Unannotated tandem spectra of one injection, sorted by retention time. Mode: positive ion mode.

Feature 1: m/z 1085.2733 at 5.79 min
457.650, 5 | 461.395, 4 | 486.502, 5 | 521.699, 5 | 524.110, 6 | 697.150, 7 | 715.157, 13 | 725.141, 28 | 731.153, 6 | 737.123, 5 | 742.142, 8 | 743.152, 100 | 744.178, 5 | 746.132, 5 | 755.154, 6 | 759.138, 7 | 760.151, 6 | 761.161, 99 | 773.166, 6 | 869.181, 7 | 905.204, 10 | 911.075, 5 | 923.218, 12 | 1042.579, 7 | 1074.832, 5

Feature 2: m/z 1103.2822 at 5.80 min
130.883, 3 | 311.744, 3 | 427.818, 3 | 524.107, 5 | 710.248, 3 | 713.147, 3 | 715.160, 10 | 725.141, 20 | 731.154, 10 | 733.156, 4 | 742.148, 7 | 743.153, 99 | 755.142, 6 | 759.142, 4 | 760.153, 11 | 761.162, 100 | 762.168, 4 | 763.183, 4 | 785.164, 4 | 854.300, 3 | 887.195, 4 | 905.199, 10 | 923.217, 29

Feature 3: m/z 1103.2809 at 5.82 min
135.152, 6 | 185.871, 6 | 253.793, 6 | 290.362, 6 | 337.038, 14 | 337.074, 10 | 436.089, 6 | 518.674, 7 | 524.107, 7 | 725.136, 15 | 743.154, 77 | 745.165, 8 | 745.663, 14 | 760.149, 17 | 761.160, 100 | 763.174, 9 | 923.208, 56

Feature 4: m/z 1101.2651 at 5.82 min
127.078, 5 | 128.981, 5 | 147.044, 6 | 190.157, 5 | 207.064, 5 | 253.050, 13 | 337.031, 11 | 337.071, 16 | 443.481, 6 | 506.102, 11 | 524.109, 44 | 571.582, 5 | 713.141, 8 | 731.156, 13 | 739.834, 5 | 741.136, 52 | 745.709, 8 | 745.821, 7 | 759.147, 100 | 771.152, 7 | 777.157, 25 | 921.197, 17

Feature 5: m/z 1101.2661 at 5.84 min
253.049, 6 | 281.743, 5 | 308.353, 5 | 506.103, 7 | 524.106, 25 | 713.138, 9 | 723.128, 14 | 731.147, 12 | 741.136, 48 | 757.136, 5 | 758.134, 7 | 759.148, 100 | 775.150, 6 | 777.155, 21 | 789.162, 5 | 903.188, 11 | 921.200, 12 | 1052.244, 6

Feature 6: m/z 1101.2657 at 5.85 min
112.892, 4 | 145.172, 5 | 147.044, 7 | 168.854, 5 | 169.178, 5 | 241.760, 5 | 253.050, 8 | 524.110, 19 | 587.528, 6 | 723.129, 7 | 731.149, 11 | 741.137, 42 | 753.767, 6 | 759.149, 100 | 771.142, 7 | 775.159, 5 | 777.151, 27 | 779.746, 5 | 921.195, 19

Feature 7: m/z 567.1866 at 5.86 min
320.754, 2 | 337.049, 4 | 337.085, 4 | 387.122, 10 | 403.116, 4 | 415.117, 79 | 416.123, 6 | 429.132, 100 | 443.148, 3 | 445.127, 3 | 459.141, 6 | 531.164, 3 | 549.176, 17 | 567.187, 20

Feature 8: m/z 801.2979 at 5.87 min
56.968, 5 | 118.989, 6 | 147.044, 100 | 149.889, 6 | 197.964, 6 | 247.095, 5 | 259.096, 9 | 271.965, 5 | 289.108, 26 | 313.107, 7 | 355.117, 7 | 391.141, 10 | 417.132, 28 | 435.143, 73 | 475.194, 7 | 639.243, 20 | 750.089, 6

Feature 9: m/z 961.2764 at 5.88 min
274.829, 4 | 411.920, 4 | 471.420, 4 | 475.117, 100 | 526.124, 5 | 549.578, 4 | 637.168, 12 | 721.049, 4 | 737.144, 4 | 961.272, 30

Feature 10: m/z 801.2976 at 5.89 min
147.044, 100 | 150.105, 5 | 185.810, 6 | 209.904, 6 | 229.269, 6 | 244.188, 6 | 259.097, 9 | 289.107, 19 | 337.036, 7 | 337.071, 13 | 355.116, 11 | 373.124, 8 | 391.142, 12 | 417.131, 24 | 435.144, 75 | 555.192, 8 | 622.400, 6 | 639.245, 19 | 745.791, 11

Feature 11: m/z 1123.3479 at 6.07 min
147.044, 75 | 247.096, 6 | 289.106, 100 | 313.106, 15 | 355.116, 33 | 373.127, 7 | 391.138, 11 | 409.147, 40 | 435.145, 20 | 506.906, 6 | 555.185, 33 | 639.179, 8

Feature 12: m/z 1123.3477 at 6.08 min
108.950, 5 | 118.931, 5 | 147.044, 71 | 247.096, 8 | 289.106, 100 | 313.106, 7 | 337.054, 5 | 337.105, 15 | 355.119, 27 | 373.126, 6 | 391.138, 16 | 409.148, 40 | 435.143, 23 | 555.184, 32 | 604.287, 7 | 657.200, 7 | 745.735, 9 | 838.592, 7 | 1068.623, 7

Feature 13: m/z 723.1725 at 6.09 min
117.885, 5 | 133.924, 5 | 474.112, 6 | 475.116, 100 | 517.126, 5 | 637.168, 26 | 723.168, 11

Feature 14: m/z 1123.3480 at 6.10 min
113.924, 4 | 119.049, 6 | 147.044, 79 | 160.028, 4 | 259.094, 5 | 289.106, 100 | 301.885, 5 | 309.097, 5 | 313.107, 6 | 325.105, 5 | 355.116, 32 | 373.130, 8 | 391.138, 12 | 409.148, 34 | 435.143, 20 | 555.184, 43 | 573.167, 5 | 857.270, 10

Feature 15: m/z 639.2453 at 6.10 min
83.952, 4 | 145.028, 7 | 177.054, 100 | 219.201, 4 | 271.130, 3 | 297.282, 3 | 301.145, 6 | 312.095, 3 | 313.143, 13 | 337.093, 11 | 337.133, 5 | 343.154, 12 | 355.158, 4 | 367.155, 6 | 409.162, 7 | 445.183, 5 | 477.189, 4 | 501.190, 5 | 519.200, 19

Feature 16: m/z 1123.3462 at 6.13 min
147.044, 72 | 247.096, 6 | 249.074, 4 | 289.106, 100 | 313.106, 11 | 343.116, 3 | 346.053, 3 | 355.117, 26 | 356.761, 4 | 373.127, 7 | 382.087, 3 | 391.136, 15 | 409.148, 48 | 435.143, 28 | 531.168, 4 | 549.996, 3 | 555.184, 43 | 591.190, 4 | 598.611, 3 | 607.312, 3 | 655.138, 3 | 657.194, 4 | 815.743, 5 | 977.298, 8

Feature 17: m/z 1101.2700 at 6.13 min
201.177, 5 | 221.181, 4 | 279.064, 5 | 337.094, 10 | 337.130, 6 | 395.252, 4 | 492.591, 3 | 713.145, 14 | 723.125, 9 | 731.155, 27 | 741.139, 57 | 745.664, 8 | 750.195, 5 | 757.123, 5 | 759.146, 100 | 759.496, 4 | 771.148, 6 | 903.185, 5

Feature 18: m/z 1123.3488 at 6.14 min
119.049, 4 | 132.153, 2 | 137.909, 3 | 147.044, 68 | 177.054, 3 | 247.096, 5 | 259.097, 3 | 265.913, 3 | 275.091, 3 | 289.106, 100 | 305.835, 3 | 309.096, 5 | 313.108, 11 | 355.117, 31 | 373.127, 5 | 391.136, 15 | 409.148, 42 | 417.133, 3 | 435.143, 27 | 537.170, 3 | 555.186, 36 | 591.180, 5 | 657.197, 6 | 857.258, 6 | 977.291, 5

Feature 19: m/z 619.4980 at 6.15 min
74.097, 15 | 219.174, 100 | 292.263, 31 | 337.097, 2

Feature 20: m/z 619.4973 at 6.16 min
74.097, 15 | 219.174, 100 | 292.263, 36 | 337.106, 2

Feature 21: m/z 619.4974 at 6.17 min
74.097, 16 | 204.120, 5 | 219.174, 100 | 279.705, 5 | 292.263, 38 | 337.105, 19 | 337.172, 6 | 378.341, 6 | 508.703, 7

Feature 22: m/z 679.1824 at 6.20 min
77.890, 1 | 109.028, 1 | 127.865, 1 | 337.129, 3 | 337.168, 5 | 369.795, 2 | 373.713, 1 | 421.979, 1 | 427.295, 2 | 474.109, 12 | 475.117, 100 | 578.088, 1 | 679.179, 28

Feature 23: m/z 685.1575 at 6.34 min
62.031, 5 | 78.087, 5 | 180.190, 6 | 241.291, 6 | 253.050, 9 | 292.736, 6 | 327.282, 6 | 337.228, 18 | 337.320, 7 | 477.096, 10 | 495.106, 47 | 505.091, 21 | 523.102, 100

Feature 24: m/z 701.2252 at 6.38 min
91.055, 1 | 94.114, 1 | 103.852, 1 | 119.049, 3 | 146.014, 1 | 147.044, 100 | 247.094, 3 | 259.095, 4 | 289.106, 12 | 313.107, 4 | 353.968, 2 | 355.119, 2 | 389.137, 2 | 391.138, 3 | 393.133, 3 | 394.399, 2 | 417.132, 6 | 434.212, 2 | 435.143, 44 | 454.702, 2 | 555.187, 9 | 650.489, 2

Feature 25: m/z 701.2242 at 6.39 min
82.870, 1 | 119.049, 3 | 147.044, 100 | 165.123, 1 | 247.097, 2 | 259.095, 3 | 274.303, 1 | 274.338, 1 | 289.107, 13 | 313.107, 3 | 337.097, 1 | 337.132, 3 | 337.170, 2 | 337.240, 1 | 355.118, 2 | 373.129, 1 | 389.140, 1 | 391.141, 3 | 393.131, 3 | 417.131, 6 | 427.319, 1 | 435.143, 40 | 555.188, 7

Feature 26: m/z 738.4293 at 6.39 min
82.870, 6 | 127.131, 5 | 154.085, 7 | 155.070, 8 | 172.096, 13 | 173.947, 5 | 190.107, 17 | 208.117, 16 | 305.248, 5 | 333.242, 13 | 337.188, 14 | 337.227, 8 | 342.291, 6 | 504.334, 9 | 522.340, 22 | 540.353, 58 | 558.363, 100 | 576.373, 10

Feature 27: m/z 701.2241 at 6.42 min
68.095, 3 | 72.101, 3 | 87.918, 3 | 95.889, 3 | 147.044, 100 | 289.106, 10 | 313.103, 4 | 337.165, 7 | 337.204, 9 | 337.258, 7 | 355.118, 4 | 417.135, 5 | 435.142, 37 | 476.381, 4 | 550.728, 4 | 555.183, 8

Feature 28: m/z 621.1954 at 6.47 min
326.307, 4 | 337.164, 7 | 337.200, 10 | 337.259, 4 | 337.342, 4 | 366.307, 4 | 457.144, 10 | 565.131, 11 | 621.193, 100

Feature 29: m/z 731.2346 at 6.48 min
53.936, 1 | 70.061, 1 | 117.034, 2 | 119.050, 2 | 145.028, 10 | 147.044, 32 | 177.054, 100 | 259.096, 3 | 263.708, 2 | 289.106, 9 | 313.108, 2 | 355.117, 1 | 417.135, 4 | 435.143, 38 | 519.174, 2 | 555.187, 3

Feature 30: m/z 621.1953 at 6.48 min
104.036, 4 | 337.146, 9 | 337.184, 15 | 337.243, 6 | 457.145, 14 | 565.127, 6 | 621.192, 100

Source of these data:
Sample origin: Aloe camperi
MS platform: Orbitrap Fusion
Sample: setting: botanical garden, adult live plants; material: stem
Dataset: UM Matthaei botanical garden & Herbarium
